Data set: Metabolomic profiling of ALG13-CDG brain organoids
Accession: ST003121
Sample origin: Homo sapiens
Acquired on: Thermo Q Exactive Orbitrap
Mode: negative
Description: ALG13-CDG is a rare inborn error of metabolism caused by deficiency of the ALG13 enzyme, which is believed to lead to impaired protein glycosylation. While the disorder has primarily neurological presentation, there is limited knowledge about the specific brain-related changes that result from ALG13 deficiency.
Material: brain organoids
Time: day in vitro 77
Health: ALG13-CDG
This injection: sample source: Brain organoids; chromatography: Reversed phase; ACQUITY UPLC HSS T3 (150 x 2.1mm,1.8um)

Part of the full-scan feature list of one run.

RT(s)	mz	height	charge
1154	358.017	7.3e5	-
1155	110.025	2.7e6	1
1155	147.030	1.2e6	-
1155	353.034	7.8e5	-
1156	402.053	8.0e5	1
1156	320.070	8.4e5	-
1156	418.030	6.9e5	-
1157	115.040	5.5e6	-
1157	99.926	3.2e6	-
1157	173.082	2.9e6	-
1158	130.944	1.8e7	-
1158	100.934	8.1e6	-
1158	159.103	6.3e6	-
1158	116.921	5.0e6	-
1158	129.092	6.9e5	-
1159	368.153	1.8e6	1
1159	130.944	1.7e7	-
1161	201.026	1.3e7	1
1161	217.003	1.1e7	-
1161	132.924	5.5e6	-
1161	127.001	4.2e6	-
1161	283.028	3.8e6	1
1161	117.929	3.1e6	-
1161	202.026	1.6e6	1
1161	114.934	1.4e6	-
1161	156.991	1.3e6	-
1161	365.031	8.2e5	-
1161	236.992	5.6e5	-
1162	100.934	8.5e6	-
1162	119.035	5.6e6	-
1162	223.020	5.3e6	-
1162	305.023	1.5e6	-
1162	209.004	6.3e5	-
1162	381.009	6.1e5	-
1162	187.010	1.1e6	1
1165	299.006	2.1e6	-
1165	218.006	6.9e5	-
1165	113.926	2.1e6	-
1165	117.919	1.3e6	-
1165	189.008	1.2e6	-
1165	169.048	1.2e6	-
1165	147.030	6.4e5	-
1166	87.045	1.8e7	-
1166	317.976	9.1e5	-
1166	202.988	8.1e5	-
1166	101.934	1.0e6	-
1166	257.151	6.1e5	-
1167	185.043	1.1e6	-
1167	208.950	5.7e5	-
1169	141.092	8.6e6	-
1169	147.030	7.3e5	-
1170	244.155	2.7e6	1
1170	118.927	8.1e5	-
1170	236.093	3.1e6	1
1171	132.924	5.0e6	-
1171	147.030	7.7e5	-
1171	130.944	1.9e7	-
1171	116.921	4.9e6	-
1173	212.075	1.3e7	-
1173	235.974	2.8e6	-
1173	316.978	8.1e5	-
1174	155.002	3.3e6	-
1174	147.030	8.4e5	-
1174	213.964	1.1e7	1
1174	178.973	7.5e5	-
1176	238.108	1.7e6	1
1176	99.082	1.4e6	-
1178	260.187	7.2e5	-
1179	169.012	1.6e6	-
1181	87.045	1.8e7	-
1181	133.924	6.4e5	-
1182	141.092	1.3e7	-
1182	163.040	1.3e6	-
1182	132.924	5.3e6	-
1184	130.944	1.9e7	-
1184	203.129	1.7e6	-
1184	87.009	8.5e6	-
1184	221.139	1.2e6	-
1185	212.075	1.3e7	-
1185	157.087	1.1e7	1
1185	236.971	2.2e6	-
1185	239.090	8.8e5	-
1185	234.976	6.0e6	-
1185	147.030	1.1e6	-
1185	289.010	9.7e5	-
1186	601.010	6.3e5	-
1187	579.028	3.8e6	1
1189	199.098	5.9e5	-
1190	130.944	1.8e7	-
1191	141.092	1.5e7	-
1192	147.030	1.1e6	-
1193	187.098	7.1e6	1
1193	209.080	8.9e5	-
1195	156.067	6.7e6	-
1196	272.187	7.5e5	-
1196	200.166	6.0e5	-
1198	141.092	1.8e7	-
1198	198.114	1.5e6	-
1201	132.924	4.7e6	-
1202	113.097	1.3e7	1
1202	158.119	5.9e6	-
1203	195.100	1.9e6	1
1203	209.067	1.7e6	-
1203	113.097	1.2e7	-
1203	108.996	7.8e5	-
1204	141.092	1.9e7	-
1205	164.488	6.5e5	-
1206	212.075	1.4e7	-
1206	163.986	5.2e6	2
1206	328.979	1.6e6	1
1206	94.981	1.1e6	-
1206	185.130	5.9e5	-
1207	286.239	2.3e6	1
1207	114.093	9.3e5	-
1207	130.944	1.8e7	-
1207	135.045	9.7e6	-
1207	228.160	2.4e6	1
1209	222.150	9.5e5	1
1209	158.119	5.9e6	-
1209	274.166	2.4e6	1
1210	147.030	1.3e6	-
1211	270.096	1.3e6	-
1211	188.093	4.9e6	1
1211	186.114	4.3e6	1
1211	113.061	1.3e6	-
1212	169.087	2.6e6	-
1213	136.049	2.9e6	1
1213	217.048	2.0e6	-
1213	184.098	1.9e6	1
1213	125.097	1.7e6	-
1214	270.207	6.8e5	-
1216	171.103	3.7e6	1
1220	130.944	1.8e7	-
1220	159.103	9.6e6	-
1220	115.040	7.0e6	-
1220	218.140	6.0e6	-
1220	103.040	6.0e6	-
1220	132.924	5.3e6	-
1220	129.056	5.1e6	-
1220	116.921	4.9e6	-
1220	200.129	3.8e6	-
1220	214.109	1.6e6	1
1220	147.030	1.3e6	-
1222	116.929	1.8e7	-
1225	214.181	2.9e6	-
1226	147.030	1.3e6	-
1226	240.124	8.4e5	-
1226	256.228	1.8e6	1
1228	261.088	8.0e5	1
1228	229.062	1.2e6	-
1228	168.067	8.5e5	-
1229	212.075	1.4e7	-
1229	352.158	1.6e6	1
1230	158.119	5.9e6	-
1230	298.238	5.8e5	-
1230	182.119	8.9e5	1
1232	224.129	2.0e6	-
1233	130.944	1.7e7	-
1233	129.056	4.9e6	-
1234	159.103	1.2e7	-
1235	116.929	1.8e7	-
1235	212.075	1.3e7	-
1236	116.929	1.8e7	-
1237	527.971	7.9e5	-
1237	147.030	1.3e6	-
1237	234.135	6.9e5	-
1238	159.103	1.8e7	-
1238	399.323	1.7e6	-
1239	212.075	1.3e7	-
1239	191.020	6.6e5	-
1239	290.197	5.8e5	-
1241	116.929	1.5e7	-
1242	296.186	5.9e5	-
1243	147.030	1.3e6	-
1244	227.093	1.3e6	1
1244	129.056	4.8e6	-
1245	133.014	2.8e6	-
1246	505.989	5.2e6	-
1249	212.075	1.5e7	-
1249	147.030	1.1e6	-
1250	160.106	1.6e7	-
1250	222.077	3.4e6	1
1250	147.045	7.7e5	-
1251	190.051	1.4e7	1
1252	241.106	3.3e6	1
1252	499.412	7.4e5	1
1252	319.212	2.8e6	1
1253	141.092	1.5e7	-
1253	369.177	8.4e5	-
1254	130.944	1.1e7	-
1255	159.100	1.5e6	1
1256	212.075	1.5e7	-
1257	147.030	6.2e5	-
1258	142.124	7.7e6	1
1258	242.140	2.2e6	1
1258	159.106	1.0e6	-
1260	212.075	1.5e7	-
1261	142.124	9.1e6	-
1263	116.929	8.3e6	-
1263	186.114	5.2e6	-
1267	212.075	1.4e7	-
1269	130.944	1.0e7	-
1269	184.098	5.0e6	1
1276	212.075	1.4e7	-
1278	130.944	1.2e7	-
1278	116.929	8.1e6	-
1278	115.077	1.6e6	-
1278	312.984	1.1e6	1
1281	286.238	3.5e6	-
1281	464.105	1.1e6	-
1282	130.944	1.1e7	-
1284	147.020	7.9e5	-
1284	128.108	7.0e5	-
1285	287.242	5.7e5	-
1286	157.087	1.3e7	-
1287	326.197	7.4e5	-
1288	143.071	2.5e6	1
1288	157.087	1.5e7	1
1288	113.097	3.8e6	1
1289	212.166	1.6e6	-
1290	116.929	8.4e6	-
1290	214.145	1.7e6	1
1292	207.012	1.5e6	1
1293	130.944	1.3e7	-
1293	201.113	7.6e5	-
1293	130.087	5.8e5	-
1294	244.155	1.6e7	1
1295	157.087	1.1e7	-
1298	130.944	1.3e7	-
1300	214.109	8.7e5	1
1300	147.030	6.1e5	-
1300	210.150	1.5e7	1
1301	270.171	6.4e5	-
1302	130.944	1.5e7	-
1303	141.092	6.5e6	-
1304	173.082	4.8e6	1
1304	240.124	2.6e6	1
1306	216.124	1.9e6	1
1306	271.155	1.1e6	1
1306	147.030	6.0e5	-
1307	184.098	1.2e7	1
1308	130.944	1.5e7	-
1308	116.929	1.1e7	-
1308	286.166	1.6e6	1
1308	141.092	6.1e6	-
1308	198.150	1.1e6	-
1312	116.929	1.2e7	-
1312	141.092	6.4e6	-
1312	171.103	6.0e6	1
1312	200.129	2.8e6	-
1312	147.030	6.9e5	-
1313	130.944	1.4e7	-
1314	240.070	7.8e5	-
1316	294.132	9.6e5	1
1316	168.103	6.5e5	-
1317	156.103	1.8e7	-
1317	128.108	3.2e6	1
1317	114.093	1.0e6	-
1317	147.030	6.2e5	-
1318	192.140	8.4e5	1
1319	441.297	2.2e6	1
1319	316.176	7.6e5	1
1320	198.114	1.9e6	-
1320	388.270	8.1e5	1
1321	157.106	2.0e6	-
1321	264.137	1.2e6	1
1322	130.944	1.4e7	-
1322	352.158	9.6e5	-
1322	317.208	9.1e5	1
1322	141.092	6.5e6	-
1322	274.166	2.9e6	1
1322	223.020	1.9e6	-
1324	209.118	7.7e5	-
1325	282.207	7.8e5	1
1326	130.944	1.5e7	-
1327	342.228	2.0e6	-
1327	223.145	1.5e6	-
1327	296.989	1.1e6	-
1330	325.249	1.3e6	-
1332	240.124	3.2e6	-
1333	116.929	1.0e7	-
1333	212.166	3.4e6	1
1333	174.114	2.8e6	-
1333	258.171	9.9e5	-
1334	232.155	1.0e6	-
1335	256.155	1.1e6	1
1335	100.077	7.9e5	-
1335	272.187	1.5e7	1
1335	199.098	7.4e5	-
1335	256.065	6.8e5	-
1335	154.124	6.0e5	-
1336	185.082	2.0e6	1
1336	268.119	1.8e6	-
1337	196.062	5.8e5	-
1337	286.238	5.1e6	1
1338	314.233	6.4e5	-
1340	141.092	7.1e6	-
1340	201.113	1.3e6	-
1340	142.087	2.4e6	1
1341	154.088	4.0e6	1
1341	227.177	2.0e6	-
1341	513.428	8.8e5	1
1341	510.330	5.7e5	-
1342	130.944	1.4e7	-
1343	353.280	7.1e5	1
1343	231.171	1.0e6	1
1344	116.929	1.0e7	-
1344	212.979	8.1e5	-
1346	130.944	1.4e7	-
1346	307.112	5.4e6	1
1346	125.061	3.3e6	-
1346	168.990	1.8e6	-
1346	201.125	1.5e6	1
1348	196.134	6.5e6	-
1349	130.944	1.4e7	-
1353	130.944	1.5e7	-
1353	116.929	1.1e7	-
1353	237.161	1.1e6	1
1355	314.270	1.1e6	-
1355	213.125	7.9e5	-
1356	254.086	9.4e5	-
1357	212.075	1.8e7	-
1358	274.202	2.3e6	1
1360	256.119	1.0e6	1
1361	141.092	7.1e6	-
1363	212.075	1.7e7	-
1363	209.166	1.5e7	1
1364	270.244	7.4e6	1
1364	185.130	1.7e6	1
1364	302.197	6.5e5	-
1364	242.176	6.0e5	-
1365	409.107	2.9e6	1
1365	131.035	1.8e6	-
1365	224.166	7.7e5	-
1366	260.150	7.7e6	1
1367	229.164	1.3e6	-
1368	284.186	3.5e6	1
1369	284.223	7.8e6	1
1370	159.103	1.7e7	-
1370	130.944	1.5e7	-
1370	183.103	2.6e6	-
1372	141.092	1.5e7	-
1372	119.035	5.2e6	-
1372	228.160	9.9e6	-
1372	218.140	6.9e6	1
1373	278.116	1.4e6	-
1373	113.061	1.1e6	-
1373	302.161	1.4e6	1
1373	164.108	8.4e5	-
1374	214.145	1.1e7	1
1374	242.140	7.1e6	1
1374	356.207	1.4e6	1
1376	153.056	9.1e5	-
1376	141.092	1.8e7	1
1376	130.944	1.5e7	-
1376	258.134	2.4e6	1
1376	210.077	1.7e6	-
1377	308.115	2.5e6	-
1378	73.030	1.9e6	-
1379	228.124	1.7e7	-
1380	351.101	5.5e6	1
1380	343.259	1.9e6	1
1380	451.027	1.1e6	1
1380	270.135	2.5e6	1
1380	703.211	1.3e6	1
1380	373.083	1.0e6	1
1380	375.278	1.0e6	-
1380	288.145	5.6e5	-
1381	229.135	2.1e6	1
1381	365.117	1.3e6	1
1381	170.119	3.5e6	-
1381	156.139	7.9e5	-
1382	212.123	7.3e5	-
1383	287.197	7.4e5	-
1383	73.030	1.0e7	-
1383	455.276	3.1e6	1
1383	422.302	5.7e5	-
1384	454.111	2.0e6	1
1384	566.419	7.2e5	1
1384	294.132	4.0e6	-
1384	441.297	1.5e6	1
1384	447.248	6.0e5	-
1385	425.265	8.7e6	1
1385	552.439	3.8e6	1
1385	511.340	1.8e6	1
1385	371.255	8.7e5	1
1385	427.318	7.0e5	-
1385	213.127	5.7e5	-
1385	399.323	1.2e7	-
1385	385.307	1.2e6	1
1385	168.140	6.8e5	-
1386	141.017	1.9e7	-
1386	116.929	1.1e7	-
1386	339.301	2.6e6	1
1386	157.106	1.2e6	-
1386	295.135	5.6e5	-
1387	147.030	8.3e5	-
1387	400.326	2.8e6	-
1387	422.203	2.2e6	-
1387	685.201	6.9e5	-
